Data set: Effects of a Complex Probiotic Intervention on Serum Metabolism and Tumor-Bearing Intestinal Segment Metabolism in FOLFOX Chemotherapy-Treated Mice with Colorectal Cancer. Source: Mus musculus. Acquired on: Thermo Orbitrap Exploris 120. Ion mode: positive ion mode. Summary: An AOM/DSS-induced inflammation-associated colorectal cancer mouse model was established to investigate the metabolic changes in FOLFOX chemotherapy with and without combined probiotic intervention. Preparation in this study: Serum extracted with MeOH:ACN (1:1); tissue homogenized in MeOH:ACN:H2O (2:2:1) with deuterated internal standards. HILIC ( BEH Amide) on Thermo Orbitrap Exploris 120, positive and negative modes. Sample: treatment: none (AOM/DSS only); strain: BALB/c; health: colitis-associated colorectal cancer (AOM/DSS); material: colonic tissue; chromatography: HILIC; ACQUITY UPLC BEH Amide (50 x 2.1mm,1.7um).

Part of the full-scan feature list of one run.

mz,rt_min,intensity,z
220.092,3.51,1.6e5,-
168.065,3.51,1.2e5,-
142.134,3.52,9.3e5,1
120.065,3.52,8.9e5,-
275.135,3.52,7.6e5,-
288.166,3.52,2.9e5,-
189.970,3.52,2.7e5,-
257.124,3.52,2.5e5,-
212.974,3.52,2.0e5,-
246.108,3.52,1.5e5,-
206.048,3.52,1.4e5,-
145.133,3.52,1.3e5,-
72.081,3.53,1.8e6,-
256.094,3.53,1.8e6,1
230.113,3.53,7.0e5,-
215.139,3.53,3.4e5,-
229.962,3.53,2.2e5,-
306.159,3.53,1.8e5,-
184.108,3.53,1.7e5,-
186.912,3.53,1.4e5,-
124.087,3.53,1.2e5,-
160.108,3.54,1.3e6,-
89.107,3.54,1.2e6,-
174.087,3.54,1.0e6,-
120.011,3.54,4.3e5,-
231.109,3.54,4.2e5,-
278.076,3.54,4.2e5,-
152.070,3.54,3.3e5,-
255.145,3.54,3.2e5,-
88.021,3.54,3.0e5,-
224.068,3.54,2.8e5,-
71.060,3.54,1.7e5,-
102.055,3.54,1.6e5,-
375.235,3.54,1.4e5,-
175.108,3.54,1.3e5,-
84.044,3.55,9.0e5,-
253.015,3.55,7.2e5,-
213.022,3.55,5.3e5,-
318.986,3.55,3.9e5,-
273.043,3.55,3.7e5,-
379.007,3.55,3.7e5,-
295.025,3.55,3.2e5,-
101.071,3.55,2.7e5,-
298.000,3.55,2.2e5,-
145.108,3.55,2.0e5,-
400.989,3.55,1.7e5,-
276.018,3.55,1.6e5,-
381.982,3.55,1.6e5,-
359.091,3.55,1.3e5,-
402.969,3.55,1.2e5,-
159.113,3.55,1.2e5,-
88.047,3.57,3.3e5,-
359.203,3.57,3.2e5,-
87.063,3.57,2.4e5,-
172.097,3.57,1.7e5,-
125.071,3.57,1.4e5,-
80.049,3.57,1.4e5,-
93.082,3.58,2.3e6,-
92.098,3.58,1.9e6,-
267.134,3.58,1.6e6,1
261.119,3.58,3.2e5,-
203.114,3.58,3.2e5,-
240.132,3.58,3.1e5,-
243.109,3.58,2.9e5,-
276.155,3.58,2.7e5,-
216.134,3.58,2.7e5,-
287.146,3.58,2.2e5,-
109.102,3.58,1.9e5,-
189.123,3.59,2.0e6,-
244.075,3.59,9.7e5,-
261.101,3.59,7.5e5,-
247.129,3.59,6.9e5,-
178.107,3.59,5.1e5,-
187.071,3.59,3.8e5,-
88.112,3.59,3.6e5,-
146.980,3.59,3.5e5,-
283.083,3.59,3.4e5,-
136.062,3.59,3.4e5,-
170.129,3.59,2.8e5,-
140.118,3.59,2.6e5,-
145.097,3.59,1.9e5,-
123.055,3.59,1.8e5,-
165.066,3.59,1.3e5,-
126.055,3.59,1.2e5,-
95.060,3.60,1.7e6,1
243.011,3.60,8.6e5,-
182.081,3.60,8.2e5,-
199.048,3.60,7.8e5,-
221.030,3.60,5.2e5,-
231.170,3.60,5.1e5,-
255.097,3.60,4.9e5,-
262.129,3.60,3.2e5,-
288.228,3.60,2.6e5,-
304.198,3.60,2.4e5,-
129.102,3.60,2.1e5,-
114.077,3.60,2.0e5,-
174.112,3.60,1.6e5,-
113.084,3.60,1.5e5,-
164.930,3.61,3.2e5,-
257.161,3.61,2.4e5,-
260.197,3.61,2.3e5,-
335.869,3.61,1.5e5,-
153.102,3.61,1.2e5,-
160.901,3.61,1.2e5,-
277.150,3.62,1.2e6,-
147.114,3.62,5.2e5,-
317.193,3.62,3.3e5,-
218.113,3.62,3.3e5,-
259.140,3.62,2.8e5,-
234.046,3.62,2.0e5,-
206.152,3.62,1.7e5,-
190.082,3.62,1.5e5,-
302.146,3.62,1.4e5,-
388.230,3.62,1.4e5,-
207.014,3.62,1.4e5,-
301.151,3.62,1.4e5,-
347.204,3.62,1.3e5,-
171.113,3.62,1.3e5,-
233.113,3.64,5.4e5,-
168.077,3.64,4.8e5,-
213.098,3.64,4.4e5,-
228.997,3.64,1.9e5,-
345.224,3.64,1.7e5,-
172.133,3.64,1.5e5,-
167.980,3.64,1.4e5,-
274.188,3.65,2.1e6,1
176.128,3.65,1.0e6,-
184.980,3.65,8.3e5,-
107.967,3.65,8.0e5,-
171.088,3.65,5.3e5,-
170.092,3.65,4.7e5,-
177.024,3.65,4.3e5,-
157.083,3.65,4.2e5,-
106.050,3.65,4.2e5,-
224.972,3.65,4.1e5,-
91.050,3.65,4.0e5,-
128.070,3.65,3.8e5,-
122.081,3.65,3.7e5,-
156.077,3.65,3.7e5,-
174.149,3.65,3.1e5,-
203.150,3.65,2.8e5,-
162.998,3.65,2.5e5,-
150.014,3.65,2.5e5,-
190.107,3.65,2.4e5,-
74.060,3.65,2.2e5,-
284.135,3.65,2.0e5,-
106.086,3.65,1.9e5,-
124.024,3.65,1.8e5,-
88.076,3.65,1.7e5,-
330.188,3.65,1.3e5,-
137.046,3.65,1.3e5,-
228.001,3.66,8.1e5,-
133.061,3.66,6.4e5,-
166.026,3.66,4.7e5,-
169.058,3.66,2.8e5,-
246.011,3.66,2.5e5,-
103.123,3.66,2.0e5,-
142.948,3.66,1.9e5,-
270.120,3.66,1.5e5,-
224.029,3.66,1.5e5,-
249.983,3.66,1.4e5,-
434.189,3.67,1.0e6,-
184.037,3.67,9.6e5,-
100.076,3.67,6.0e5,-
298.063,3.68,2.3e6,-
161.130,3.68,1.4e6,-
365.069,3.68,1.2e6,-
426.113,3.68,8.8e5,-
115.087,3.68,2.2e5,-
545.181,3.69,2.2e6,-
408.642,3.69,1.4e6,-
124.998,3.69,1.4e6,-
559.177,3.69,1.3e6,-
98.983,3.69,8.6e5,-
626.176,3.69,6.8e5,-
166.064,3.69,6.2e5,-
593.187,3.69,5.3e5,-
481.131,3.69,5.1e5,-
340.101,3.69,4.7e5,-
90.034,3.69,3.6e5,-
198.974,3.69,2.8e5,-
261.605,3.70,2.0e6,-
521.180,3.70,1.7e6,-
619.194,3.70,1.6e6,-
627.173,3.70,1.5e6,-
86.096,3.70,1.3e6,-
240.100,3.70,1.2e6,-
71.073,3.70,1.2e6,-
641.169,3.70,1.1e6,-
98.986,3.70,1.0e6,-
277.084,3.70,9.1e5,-
86.098,3.70,8.8e5,-
71.074,3.70,5.7e5,-
386.120,3.71,2.2e6,1
244.094,3.71,2.0e6,-
521.143,3.71,2.0e6,-
509.163,3.71,1.3e6,-
227.081,3.71,1.2e6,-
403.134,3.71,9.2e5,-
189.123,3.71,8.2e5,-
176.092,3.71,6.7e5,-
572.676,3.71,6.0e5,-
383.069,3.71,6.0e5,-
344.073,3.71,5.7e5,-
734.569,3.71,4.4e5,-
70.023,3.71,2.8e5,-
282.050,3.72,2.2e6,-
225.100,3.72,1.6e6,-
432.221,3.72,1.4e6,-
280.108,3.72,9.6e5,-
322.072,3.72,7.2e5,-
167.010,3.72,6.8e5,-
385.126,3.72,6.6e5,-
440.061,3.72,6.0e5,-
225.207,3.74,1.3e6,1
463.122,3.74,9.8e5,-
449.127,3.74,6.4e5,-
360.124,3.74,6.0e5,-
414.186,3.74,3.8e5,-
434.189,3.74,3.4e5,-
70.065,3.74,1.7e5,-
453.101,3.75,2.3e6,-
431.119,3.75,2.3e6,-
475.083,3.75,1.8e6,-
195.003,3.75,1.3e6,-
276.001,3.75,1.1e6,-
329.219,3.75,9.7e5,-
198.052,3.75,9.5e5,-
481.152,3.75,8.6e5,-
302.145,3.75,7.0e5,-
635.326,3.75,5.4e5,-
191.040,3.75,2.5e5,-
373.219,3.75,2.3e5,-
429.062,3.76,1.1e6,-
254.019,3.76,1.0e6,-
497.065,3.76,9.0e5,-
159.076,3.76,7.0e5,-
375.198,3.76,6.1e5,-
318.166,3.76,5.6e5,-
218.150,3.76,5.3e5,-
435.076,3.76,5.1e5,-
451.044,3.76,5.0e5,-
703.575,3.76,4.8e5,-
284.135,3.76,4.5e5,-
357.225,3.76,3.9e5,-
666.101,3.76,3.9e5,-
318.177,3.76,3.8e5,-
338.183,3.76,3.5e5,-
336.705,3.76,3.5e5,-
247.140,3.76,3.3e5,-
442.277,3.76,3.0e5,-
334.663,3.76,3.0e5,-
232.165,3.76,2.9e5,-
460.234,3.76,2.8e5,-
345.213,3.76,2.6e5,-
620.080,3.76,2.5e5,-
361.220,3.76,2.5e5,-
388.255,3.76,2.4e5,-
229.058,3.76,2.4e5,-
269.161,3.76,2.3e5,-
176.992,3.76,2.2e5,-
445.036,3.76,2.2e5,-
401.215,3.76,2.0e5,-
735.573,3.76,2.0e5,-
275.191,3.76,1.9e5,-
204.123,3.76,1.8e5,-
482.309,3.76,1.7e5,-
243.151,3.76,1.4e5,-
224.128,3.76,1.3e5,-
253.129,3.76,1.3e5,-
84.044,3.77,2.2e6,-
176.103,3.77,1.5e6,-
136.064,3.77,1.3e6,-
198.038,3.77,1.2e6,-
102.055,3.77,1.1e6,-
198.085,3.77,1.0e6,-
361.059,3.77,8.8e5,-
367.073,3.77,8.2e5,-
153.071,3.77,7.2e5,-
89.055,3.77,7.0e5,-
578.305,3.77,6.7e5,1
289.187,3.77,5.8e5,-
168.077,3.77,5.4e5,-
383.042,3.77,5.1e5,-
213.098,3.77,5.1e5,-
317.218,3.77,4.7e5,-
389.055,3.77,4.5e5,-
227.114,3.77,4.1e5,-
107.065,3.77,3.8e5,-
215.139,3.77,3.8e5,-
270.119,3.77,3.3e5,-
214.059,3.77,3.0e5,-
257.125,3.77,2.7e5,-
219.134,3.77,2.7e5,-
255.098,3.77,2.4e5,-
388.231,3.77,1.9e5,-
371.241,3.77,1.9e5,-
214.012,3.77,1.8e5,-
229.154,3.77,1.7e5,-
402.246,3.77,1.7e5,-
142.035,3.77,1.6e5,-
149.057,3.77,1.5e5,-
360.979,3.77,1.4e5,-
197.032,3.77,1.2e5,-
214.006,3.78,1.1e6,-
284.161,3.78,5.5e5,-
220.020,3.78,4.8e5,-
156.149,3.78,4.6e5,-
175.071,3.78,4.5e5,-
95.060,3.78,4.1e5,-
207.998,3.78,4.0e5,-
229.980,3.78,3.2e5,-
345.225,3.78,2.6e5,-
311.983,3.78,2.2e5,-
405.029,3.78,1.8e5,-
399.016,3.78,1.7e5,-
252.033,3.78,1.4e5,-
169.058,3.78,1.4e5,-
160.097,3.78,1.3e5,-
235.994,3.78,1.2e5,-
355.041,3.78,1.2e5,-
72.081,3.79,2.1e6,1
246.181,3.79,2.1e6,1
89.107,3.79,1.5e6,-
120.065,3.79,8.2e5,-
170.092,3.79,6.3e5,-
107.967,3.79,5.5e5,-
142.134,3.79,4.3e5,-
104.992,3.79,3.5e5,-
201.087,3.79,3.5e5,-
234.123,3.79,3.4e5,-
129.066,3.79,2.2e5,-
103.123,3.79,2.2e5,-
177.025,3.79,1.9e5,-
206.152,3.79,1.7e5,-
298.984,3.79,1.6e5,-
255.145,3.79,1.6e5,-
333.059,3.79,1.5e5,-
101.071,3.79,1.3e5,-
277.002,3.79,1.2e5,-
233.070,3.79,1.2e5,-
404.225,3.79,1.2e5,-
296.010,3.79,1.2e5,-
145.133,3.79,1.2e5,-
126.102,3.80,3.6e5,-
249.108,3.80,3.5e5,-
84.081,3.80,3.0e5,-
288.130,3.80,2.9e5,-
447.725,3.80,2.5e5,-
346.172,3.80,2.3e5,-
127.123,3.80,2.3e5,-
203.139,3.80,1.8e5,-
303.141,3.80,1.8e5,-
186.124,3.80,1.7e5,-
303.177,3.80,1.2e5,-
376.994,3.81,2.0e6,-
359.007,3.81,1.9e6,-
276.192,3.81,1.6e6,1
378.990,3.81,1.1e6,-
104.071,3.81,3.9e5,-
400.972,3.81,3.3e5,-
245.124,3.81,3.2e5,-
392.968,3.81,3.0e5,-
347.044,3.81,2.2e5,-
288.228,3.81,2.0e5,-
602.308,3.81,1.6e5,-
174.087,3.83,7.1e5,-
384.115,3.83,5.8e5,-
314.171,3.83,4.1e5,-
134.081,3.83,2.9e5,-
140.118,3.83,2.6e5,-
288.166,3.83,1.7e5,-
133.097,3.83,1.3e5,-
178.009,3.84,1.7e6,1
134.045,3.84,1.7e6,-
199.991,3.84,6.9e5,-
128.953,3.84,3.9e5,-
333.028,3.84,3.3e5,-
193.983,3.84,3.1e5,-
88.039,3.84,2.1e5,-
231.098,3.84,2.0e5,-
78.956,3.84,1.7e5,-
357.213,3.84,1.6e5,-
262.986,3.84,1.3e5,-
175.109,3.85,3.3e5,-
215.964,3.85,2.4e5,-
142.948,3.85,2.2e5,-
297.968,3.85,1.9e5,-
284.968,3.85,1.8e5,-
178.993,3.85,1.7e5,-
158.081,3.85,1.7e5,-
218.125,3.85,1.7e5,-
238.017,3.85,1.5e5,-
239.983,3.85,1.3e5,-
123.941,3.85,1.2e5,-
280.035,3.86,1.7e6,-
331.209,3.86,1.3e6,1
286.043,3.86,1.2e6,-
165.051,3.86,1.0e6,-
320.056,3.86,7.3e5,-
